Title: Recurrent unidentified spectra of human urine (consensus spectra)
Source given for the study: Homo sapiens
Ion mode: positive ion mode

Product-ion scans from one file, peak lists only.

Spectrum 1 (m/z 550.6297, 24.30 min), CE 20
++++ (> 60 %): 550.6296. ++ (5–25 %): 178.2289. + (≤ 5 %): 107.0045	137.0145	163.8787	186.9751	201.8069	368.9533	414.1481	428.3592.

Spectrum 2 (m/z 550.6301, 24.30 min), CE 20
++++ (> 60 %): 550.6295. + (≤ 5 %): 127.8915	180.9981	199.8722	231.1448	250.1629	344.1158	351.8177	364.2746	482.0303.

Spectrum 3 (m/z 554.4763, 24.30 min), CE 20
++++ (> 60 %): 554.4784. +++ (25–60 %): 311.2956. ++ (5–25 %): 89.0599	199.1333. + (≤ 5 %): 58.0462	175.0995	313.9617	356.3026	495.1781	522.7098.

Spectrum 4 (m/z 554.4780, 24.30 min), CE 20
++++ (> 60 %): 554.4783. ++ (5–25 %): 89.0598	199.1331	311.2945. + (≤ 5 %): 111.0789	114.1295	133.0855	199.1539	313.3622	465.0544.

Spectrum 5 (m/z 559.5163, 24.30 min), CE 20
++++ (> 60 %): 559.5178. ++ (5–25 %): 75.0395	75.0689	99.0203	100.9205	260.9666	281.7464	296.8655	354.3488	521.2009.

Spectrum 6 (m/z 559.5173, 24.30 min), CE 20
++++ (> 60 %): 559.5175. + (≤ 5 %): 89.0597	106.1236	133.0858	207.9024	273.8054	343.2220	349.2765	369.8631	536.4108.

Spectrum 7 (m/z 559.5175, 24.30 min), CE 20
++++ (> 60 %): 559.5179. ++ (5–25 %): 313.9084	426.3102	465.3947	476.3801	499.9112	513.9847	554.0357. + (≤ 5 %): 199.9658	501.6946.

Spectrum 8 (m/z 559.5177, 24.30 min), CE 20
++++ (> 60 %): 559.5179. + (≤ 5 %): 89.0597	132.1490	133.0860	175.0842	284.6913	318.6575	373.2325	385.7640	525.4006.

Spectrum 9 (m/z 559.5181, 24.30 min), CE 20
++++ (> 60 %): 559.5181. ++ (5–25 %): 169.0841	286.2719	317.2131	447.3880	448.2408. + (≤ 5 %): 57.0629	87.9590	182.1868	316.2986.

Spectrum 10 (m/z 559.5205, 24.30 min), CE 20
++++ (> 60 %): 559.5173. + (≤ 5 %): 82.9450	133.1352	147.9839	160.9484	307.9877	328.0626	394.1988	476.7577	496.1427.

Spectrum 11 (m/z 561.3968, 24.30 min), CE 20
++++ (> 60 %): 561.3973. ++ (5–25 %): 178.2251. + (≤ 5 %): 75.9183	207.7794	357.1443	403.0779	403.4126	487.0682	497.3262	523.4742.

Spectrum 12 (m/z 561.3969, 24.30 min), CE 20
++++ (> 60 %): 561.3973. + (≤ 5 %): 80.9479	100.9175	128.1331	176.0428	177.2132	412.0429	432.9922	437.0855	538.8901.

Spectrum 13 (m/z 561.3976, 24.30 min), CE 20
++++ (> 60 %): 561.3973. ++ (5–25 %): 288.9212. + (≤ 5 %): 115.0705	167.0034	232.1617	279.7548	333.0359	403.3586	408.0558	532.2704.

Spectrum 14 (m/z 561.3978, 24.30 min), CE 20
++++ (> 60 %): 561.3983. + (≤ 5 %): 127.1615	127.9675	172.8513	200.7812	293.3059	424.1207	439.0252	441.9476	532.5604.

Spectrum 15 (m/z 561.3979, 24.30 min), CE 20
++++ (> 60 %): 561.3974. + (≤ 5 %): 64.9116	365.9584	401.3554	414.4423	496.8073.

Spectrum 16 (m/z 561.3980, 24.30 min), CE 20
++++ (> 60 %): 561.3977. + (≤ 5 %): 89.0597	288.9210	318.2373	319.2326	329.1382	355.1531	393.3911	423.8965	448.1608.

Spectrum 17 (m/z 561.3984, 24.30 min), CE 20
++++ (> 60 %): 561.3986. ++ (5–25 %): 178.2284. + (≤ 5 %): 58.9873	85.9270	139.1857	168.0513	241.7262	325.7487	448.7829	518.4575.

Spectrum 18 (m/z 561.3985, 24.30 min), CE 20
++++ (> 60 %): 561.3985. + (≤ 5 %): 80.0239	94.0778	178.2286	317.7316	361.8624	374.7660	438.7816	472.7501	511.4904.

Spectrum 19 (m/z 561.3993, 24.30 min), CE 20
++++ (> 60 %): 561.3982. + (≤ 5 %): 108.1140	160.9185	162.8131	211.0866	335.4153	352.6873	374.7184	521.7282	528.3936.

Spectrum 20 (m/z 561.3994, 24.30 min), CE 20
++++ (> 60 %): 561.3981. + (≤ 5 %): 84.1196	86.9159	120.9965	121.9198	326.7433	367.0121	482.2822	484.9288	510.8848.

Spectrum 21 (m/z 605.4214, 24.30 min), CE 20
++++ (> 60 %): 605.4232. ++ (5–25 %): 66.0709	104.0920	135.1366	466.5269	479.7812	486.2214	534.3361	548.8518	551.5997.

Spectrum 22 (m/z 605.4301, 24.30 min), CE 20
++++ (> 60 %): 605.4247. + (≤ 5 %): 85.0535	97.9148	100.9288	188.2137	231.9086	323.9793	413.6648	446.6694	574.7794.

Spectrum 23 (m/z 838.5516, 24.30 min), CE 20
++++ (> 60 %): 73.0239. +++ (25–60 %): 89.0553	133.0817	205.1033	291.2285	838.5502. ++ (5–25 %): 71.0810	87.0396	131.0660	177.1082.

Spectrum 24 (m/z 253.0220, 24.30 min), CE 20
++++ (> 60 %): 207.0163. +++ (25–60 %): 184.8890. ++ (5–25 %): 205.0006. + (≤ 5 %): 80.9479	136.9742	162.9899	168.0006	211.9905.

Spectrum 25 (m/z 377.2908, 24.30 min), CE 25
++++ (> 60 %): 227.2010. +++ (25–60 %): 90.9770. ++ (5–25 %): 80.9483	206.9297	294.8366	313.8460. + (≤ 5 %): 228.9989	281.2088	309.1562	313.8994.

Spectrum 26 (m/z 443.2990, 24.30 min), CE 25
++++ (> 60 %): 443.2992. ++ (5–25 %): 80.9479	90.9768	158.9646	178.2283	260.8897	269.9094	338.3435	369.7964	399.9900.

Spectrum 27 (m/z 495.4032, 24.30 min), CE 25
++++ (> 60 %): 495.4032. ++ (5–25 %): 80.9479	90.9767	383.1418. + (≤ 5 %): 82.9450	422.3556	431.1393	439.2035	454.1580	467.8422.

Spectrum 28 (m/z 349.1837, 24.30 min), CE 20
++++ (> 60 %): 349.1838.

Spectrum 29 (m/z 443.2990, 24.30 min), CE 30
++++ (> 60 %): 443.2986. +++ (25–60 %): 90.9769. ++ (5–25 %): 80.9479	82.9450	158.9644. + (≤ 5 %): 184.8896	238.8551	286.8260	303.0172	378.3398.

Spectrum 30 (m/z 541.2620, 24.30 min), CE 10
++++ (> 60 %): 541.2620. + (≤ 5 %): 327.2008	397.2945.

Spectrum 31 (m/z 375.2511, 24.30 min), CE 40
++++ (> 60 %): 90.9768	375.2504. +++ (25–60 %): 226.9978	228.9981. ++ (5–25 %): 80.9478	173.0781	189.0433	229.0361	229.9957	249.1091.

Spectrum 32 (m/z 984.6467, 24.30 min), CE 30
++++ (> 60 %): 87.0385. ++ (5–25 %): 71.0799	85.0957	89.0541	247.2010	291.2274. + (≤ 5 %): 57.0642	121.0594	131.0650	133.0806.

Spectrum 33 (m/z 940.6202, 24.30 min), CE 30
++++ (> 60 %): 87.0388. ++ (5–25 %): 71.0803	85.0960	89.0546	247.2014	291.2278. + (≤ 5 %): 57.0645	121.0598	131.0654	133.0810.

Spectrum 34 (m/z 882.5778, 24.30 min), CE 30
++++ (> 60 %): 73.0235. +++ (25–60 %): 89.0548. ++ (5–25 %): 57.0649	71.0806	85.0963	87.0392	133.0813	247.2016	283.0151	291.2280.

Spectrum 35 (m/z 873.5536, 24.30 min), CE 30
++++ (> 60 %): 873.5535. + (≤ 5 %): 184.0687	283.0150	815.5096.

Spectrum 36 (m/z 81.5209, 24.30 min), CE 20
++++ (> 60 %): 56.9650. ++ (5–25 %): 70.0128	79.0182. + (≤ 5 %): 54.0341	74.9756	79.0545.

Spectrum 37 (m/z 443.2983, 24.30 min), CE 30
++++ (> 60 %): 443.2988. ++ (5–25 %): 80.9479	90.9768	158.9642. + (≤ 5 %): 82.9451	107.9668	184.8888	358.1518	397.2461	415.2019.

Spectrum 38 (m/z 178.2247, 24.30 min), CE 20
++++ (> 60 %): 114.9712	155.9746. +++ (25–60 %): 127.9795	137.9873	145.9902. ++ (5–25 %): 109.9689	119.0852	132.9585	150.9956	155.9333.

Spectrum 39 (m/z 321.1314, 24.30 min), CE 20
++++ (> 60 %): 321.1316. + (≤ 5 %): 97.1013	146.9819	184.8891	233.0700	274.8557	277.0962	303.1420	303.3050.

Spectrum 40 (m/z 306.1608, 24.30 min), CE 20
++++ (> 60 %): 306.1611. + (≤ 5 %): 90.9770.

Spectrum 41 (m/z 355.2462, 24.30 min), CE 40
++++ (> 60 %): 355.2461. +++ (25–60 %): 218.9051	308.9006. ++ (5–25 %): 80.9480	91.0576	200.8946	219.9053	246.9003	290.8901	309.9013.

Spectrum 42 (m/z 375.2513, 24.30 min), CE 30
++++ (> 60 %): 375.2506. +++ (25–60 %): 90.9768. ++ (5–25 %): 80.9478	226.9979	228.9982	229.9959. + (≤ 5 %): 158.9639	173.0782	310.9502	332.0532.

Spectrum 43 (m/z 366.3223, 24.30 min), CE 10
++++ (> 60 %): 349.2955. ++ (5–25 %): 195.1231	321.1227	366.3218. + (≤ 5 %): 220.9348	297.8646.

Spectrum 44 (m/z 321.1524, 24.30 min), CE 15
++++ (> 60 %): 321.1518. ++ (5–25 %): 184.8890	252.8764. + (≤ 5 %): 107.9667	256.8448.

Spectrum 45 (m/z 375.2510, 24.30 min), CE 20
++++ (> 60 %): 375.2508. ++ (5–25 %): 90.9768	228.9982. + (≤ 5 %): 158.9641	226.9977	229.9962	230.9935	238.9073	260.8892	310.9509.

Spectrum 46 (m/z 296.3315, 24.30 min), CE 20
++++ (> 60 %): 296.3312. ++ (5–25 %): 58.0653	80.9480. + (≤ 5 %): 82.9448	90.9768	228.9982	232.9281	255.9587	273.9690.

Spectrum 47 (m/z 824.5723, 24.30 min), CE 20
++++ (> 60 %): 89.0553	133.0817. +++ (25–60 %): 87.0397	177.1082	305.2443. ++ (5–25 %): 85.0968	131.0661	175.0925	261.2179	824.5731.

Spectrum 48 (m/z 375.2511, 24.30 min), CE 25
++++ (> 60 %): 375.2506. ++ (5–25 %): 90.9768	158.9641	228.9982	229.9958. + (≤ 5 %): 226.9976	230.9934	238.9072	310.9506	332.0529.

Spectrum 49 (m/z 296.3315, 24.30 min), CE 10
++++ (> 60 %): 296.3313. ++ (5–25 %): 80.9480	228.9982	250.8605. + (≤ 5 %): 58.0652	90.9768	158.9640	228.8780	252.8762	273.9690.

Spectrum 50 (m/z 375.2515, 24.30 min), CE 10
++++ (> 60 %): 375.2507. ++ (5–25 %): 228.9983	306.8948. + (≤ 5 %): 90.9767	226.9514	238.9075	260.8894	307.8931	328.9610	339.1327.

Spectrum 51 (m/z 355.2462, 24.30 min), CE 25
++++ (> 60 %): 355.2459. + (≤ 5 %): 80.9480	228.9982	290.8900	308.9004	309.9011	331.9163.

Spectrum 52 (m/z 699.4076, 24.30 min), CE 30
++++ (> 60 %): 699.4070. + (≤ 5 %): 87.0428	89.0584	114.0649	133.0847	184.0724	227.1996	331.1868	359.1661.

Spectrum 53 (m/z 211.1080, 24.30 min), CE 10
++++ (> 60 %): 211.1080. + (≤ 5 %): 80.9481	119.9573	134.0967	160.9838	169.9841	187.9948.

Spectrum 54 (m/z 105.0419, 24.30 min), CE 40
++++ (> 60 %): 64.0160. ++ (5–25 %): 95.0489	105.0443.

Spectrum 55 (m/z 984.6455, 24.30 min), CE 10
++++ (> 60 %): 984.6452. ++ (5–25 %): 87.0387. + (≤ 5 %): 131.0648	133.0805	175.0914	219.1178	263.1443	291.2269.

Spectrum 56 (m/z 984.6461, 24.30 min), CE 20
++++ (> 60 %): 87.0387. ++ (5–25 %): 71.0801	89.0544	131.0651	133.0808	175.0916	219.1180	247.2012	291.2276. + (≤ 5 %): 984.6452.

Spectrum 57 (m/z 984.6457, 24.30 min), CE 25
++++ (> 60 %): 87.0387. ++ (5–25 %): 71.0801	85.0958	89.0543	131.0651	133.0808	247.2012	291.2276. + (≤ 5 %): 57.0644	219.1181.

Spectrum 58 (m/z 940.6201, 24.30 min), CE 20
++++ (> 60 %): 87.0390. ++ (5–25 %): 71.0804	89.0546	131.0654	133.0811	175.0919	219.1183	247.2014	291.2279	940.6189.

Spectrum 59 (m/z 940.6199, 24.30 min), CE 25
++++ (> 60 %): 87.0389. ++ (5–25 %): 71.0803	85.0960	89.0545	131.0653	133.0810	247.2014	291.2278. + (≤ 5 %): 57.0646	219.1182.

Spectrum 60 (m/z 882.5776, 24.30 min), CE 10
++++ (> 60 %): 882.5778. + (≤ 5 %): 87.0393	89.0550	131.0658	133.0814	175.0922	177.1078	221.1343	291.2280	335.2543.

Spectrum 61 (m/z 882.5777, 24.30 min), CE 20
++++ (> 60 %): 73.0237. +++ (25–60 %): 89.0550	133.0815	205.1030	291.2283. ++ (5–25 %): 71.0808	87.0394	131.0658	177.1079	882.5794.

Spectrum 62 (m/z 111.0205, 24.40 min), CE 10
++++ (> 60 %): 111.0204. ++ (5–25 %): 97.0098	100.0113. + (≤ 5 %): 69.9939	78.9993	88.0045	91.0061	106.0151	108.0391	109.0197.

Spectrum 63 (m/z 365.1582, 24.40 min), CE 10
++++ (> 60 %): 365.1582. + (≤ 5 %): 121.9254	220.9341	252.0906	296.8665	297.8660	301.0138	323.8418	341.8003	342.7972.

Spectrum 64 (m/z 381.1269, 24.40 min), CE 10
++++ (> 60 %): 173.0785. ++ (5–25 %): 195.1228	228.9983	230.9931	231.0367	244.8450	244.9719	312.8329	364.3134. + (≤ 5 %): 324.6655.

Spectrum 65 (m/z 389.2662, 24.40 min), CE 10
++++ (> 60 %): 389.2663. + (≤ 5 %): 320.8626	371.2274	372.2304.

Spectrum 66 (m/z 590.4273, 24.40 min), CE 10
++++ (> 60 %): 590.4271. ++ (5–25 %): 573.4005. + (≤ 5 %): 67.0971	107.8437	144.8524	178.2148	238.9021	326.8605	335.2610	508.4610.

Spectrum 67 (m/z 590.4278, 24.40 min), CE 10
++++ (> 60 %): 590.4271. ++ (5–25 %): 573.4002. + (≤ 5 %): 67.9415	88.0742	129.0338	178.2265	216.8505	270.9312	317.6595	355.1034.

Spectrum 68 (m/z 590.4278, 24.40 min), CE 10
++++ (> 60 %): 590.4274. ++ (5–25 %): 573.4015. + (≤ 5 %): 50.0605	160.8276	167.9388	211.2140	235.9597	248.0163	352.8647	369.1735.

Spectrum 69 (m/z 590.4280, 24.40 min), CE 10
++++ (> 60 %): 590.4271. ++ (5–25 %): 178.2286	197.1096	573.3997. + (≤ 5 %): 52.0657	147.8731	179.9898	262.8729	289.3035	443.1168.

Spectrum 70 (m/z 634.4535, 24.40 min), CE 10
++++ (> 60 %): 634.4535. ++ (5–25 %): 163.8412	214.7938	320.0865	418.1465	504.0276	617.4260. + (≤ 5 %): 73.9122	90.1096	499.6081.

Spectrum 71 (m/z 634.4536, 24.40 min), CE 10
++++ (> 60 %): 634.4533. ++ (5–25 %): 617.4263. + (≤ 5 %): 52.9519	75.9600	99.1227	156.1564	168.9019	373.2516	424.9288	519.1900.

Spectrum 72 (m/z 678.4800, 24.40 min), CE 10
++++ (> 60 %): 678.4796. ++ (5–25 %): 86.0231	89.0598	98.9335	264.7211	301.8202	568.9114	568.9628	573.8905	661.4509.

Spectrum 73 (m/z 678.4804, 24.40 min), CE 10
++++ (> 60 %): 678.4796. ++ (5–25 %): 78.9103	128.1412	182.1080	320.8977	438.4555	540.2332	558.1461	560.0408	661.4562.

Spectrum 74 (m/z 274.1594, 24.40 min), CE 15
++++ (> 60 %): 274.1585. +++ (25–60 %): 196.1121. ++ (5–25 %): 80.9478	189.0432	207.0537	250.9013	251.8661. + (≤ 5 %): 224.9217	232.8897	268.9109.

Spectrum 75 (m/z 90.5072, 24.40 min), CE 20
++++ (> 60 %): 88.0045. ++ (5–25 %): 56.9650	57.9350. + (≤ 5 %): 77.0130	78.9992	84.9458.

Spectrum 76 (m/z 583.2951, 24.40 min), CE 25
++++ (> 60 %): 583.2949. + (≤ 5 %): 61.9599	312.7336	317.0447	322.0750	342.9809	407.2412	426.9908	448.8830	554.8071.

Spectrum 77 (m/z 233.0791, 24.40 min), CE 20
++++ (> 60 %): 233.0794. ++ (5–25 %): 163.0283	207.0543	215.0899. + (≤ 5 %): 84.9598	119.0017	146.9013	175.1314	181.0391	189.0440.

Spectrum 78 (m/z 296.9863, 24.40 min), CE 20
++++ (> 60 %): 80.9480	228.9982. +++ (25–60 %): 90.9768. ++ (5–25 %): 58.0653	184.8891	255.9586	273.9689. + (≤ 5 %): 178.2264	250.8605	291.9793.

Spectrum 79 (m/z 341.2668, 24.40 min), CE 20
++++ (> 60 %): 341.2665. ++ (5–25 %): 228.9982	299.9265	323.2772. + (≤ 5 %): 80.9479	93.0366	152.9471	272.9957	301.0749	317.9362.

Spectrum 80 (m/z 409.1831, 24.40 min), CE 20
++++ (> 60 %): 409.1826. + (≤ 5 %): 52.9045	80.9478	106.9109	160.8396	220.9350	255.2063	260.7234	274.9865	345.7977.

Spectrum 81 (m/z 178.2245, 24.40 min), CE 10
++++ (> 60 %): 137.9642	155.9747. +++ (25–60 %): 137.9228	137.9875	155.9334. ++ (5–25 %): 96.9608	113.9636	114.9715	127.9797	137.0515.

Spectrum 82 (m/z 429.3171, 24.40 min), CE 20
++++ (> 60 %): 429.3190. + (≤ 5 %): 80.9479	90.9765	94.8673	167.0534	236.2519	239.9039	262.9860	318.8967	359.0290.

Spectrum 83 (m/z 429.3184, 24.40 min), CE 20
++++ (> 60 %): 429.3192. + (≤ 5 %): 53.9011	89.9202	90.9768	136.1760	138.0858	239.9046	318.7565	331.8251	359.0293.

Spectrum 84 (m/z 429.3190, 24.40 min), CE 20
++++ (> 60 %): 429.3189. + (≤ 5 %): 80.9477	138.1611	162.8460	212.2201	301.9969	324.0273	371.1635	382.8292	387.2445.

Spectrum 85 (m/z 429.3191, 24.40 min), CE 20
++++ (> 60 %): 429.3195. + (≤ 5 %): 86.0758	117.0408	191.1086	197.0955	349.1442	375.3795	377.0526	384.1064	408.0818.

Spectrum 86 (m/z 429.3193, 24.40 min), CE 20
++++ (> 60 %): 429.3197. + (≤ 5 %): 51.0164	85.9945	239.9057	240.8193	274.2247	321.9995	322.0401.

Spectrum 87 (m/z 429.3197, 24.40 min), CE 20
++++ (> 60 %): 429.3198. ++ (5–25 %): 359.0298. + (≤ 5 %): 68.8849	137.1392	138.8691	294.0703	298.3067	341.0191	370.2849	385.7850.

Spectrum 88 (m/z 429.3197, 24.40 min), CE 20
++++ (> 60 %): 429.3196. + (≤ 5 %): 51.9915	61.8872	73.0676	87.9285	159.1349	359.6530	367.0694	373.3000	389.0944.

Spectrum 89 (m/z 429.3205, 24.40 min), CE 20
++++ (> 60 %): 429.3197. + (≤ 5 %): 148.0083	178.2265	239.9061	284.0987	297.3401	359.0296	371.1387	371.1635	374.7784.

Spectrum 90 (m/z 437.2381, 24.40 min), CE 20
++++ (> 60 %): 437.2362. ++ (5–25 %): 220.9346	288.9222. + (≤ 5 %): 80.9478	90.9766	157.1826	355.1794	373.1882	380.0193	420.3501.

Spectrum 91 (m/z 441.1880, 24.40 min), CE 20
++++ (> 60 %): 441.1887. ++ (5–25 %): 80.9479	89.0598	110.0052	114.0661	133.0856	288.9214	316.7006	321.2819	374.4196.

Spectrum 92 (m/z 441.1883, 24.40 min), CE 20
++++ (> 60 %): 441.1878. ++ (5–25 %): 80.9479	115.8596	133.0859	197.2275	283.3323. + (≤ 5 %): 165.0907	184.8907	286.8621	302.9488.

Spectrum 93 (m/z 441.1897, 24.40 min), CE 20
++++ (> 60 %): 441.1889. ++ (5–25 %): 178.2293. + (≤ 5 %): 90.0449	133.0862	260.0149	291.2327	297.0273	315.1812	323.3781	417.6781.

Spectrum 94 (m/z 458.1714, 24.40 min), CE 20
++++ (> 60 %): 321.0848	375.1318. +++ (25–60 %): 335.1001	417.1428	435.1522. ++ (5–25 %): 275.0796	315.1805	339.0953	344.1010	458.1686.

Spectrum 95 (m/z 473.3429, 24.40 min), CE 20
++++ (> 60 %): 473.3455. + (≤ 5 %): 80.9479	90.9767	107.9667	191.9494	278.9428	282.9053	333.8174	387.1520	432.2482.

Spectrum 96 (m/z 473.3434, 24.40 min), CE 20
++++ (> 60 %): 473.3450. + (≤ 5 %): 80.9478	132.0278	178.2285	199.1899	210.0257	352.0034	358.9554	386.7438	396.0291.

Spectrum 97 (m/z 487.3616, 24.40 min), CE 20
++++ (> 60 %): 487.3618. + (≤ 5 %): 67.0240	110.0638	173.8606	175.8203	230.2361	236.8148	247.8477	357.1487	385.3587.

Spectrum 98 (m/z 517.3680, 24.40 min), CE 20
++++ (> 60 %): 517.3715. + (≤ 5 %): 80.9481	81.0279	232.9284	240.7648	284.8545	441.1033	468.4184	480.5421.

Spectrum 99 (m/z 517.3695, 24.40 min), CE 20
++++ (> 60 %): 517.3710. + (≤ 5 %): 124.0954	192.9558	290.7881	336.2246	392.9509	410.2597	412.4942	425.2870	485.9237.

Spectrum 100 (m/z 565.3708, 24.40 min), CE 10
++++ (> 60 %): 565.3712.
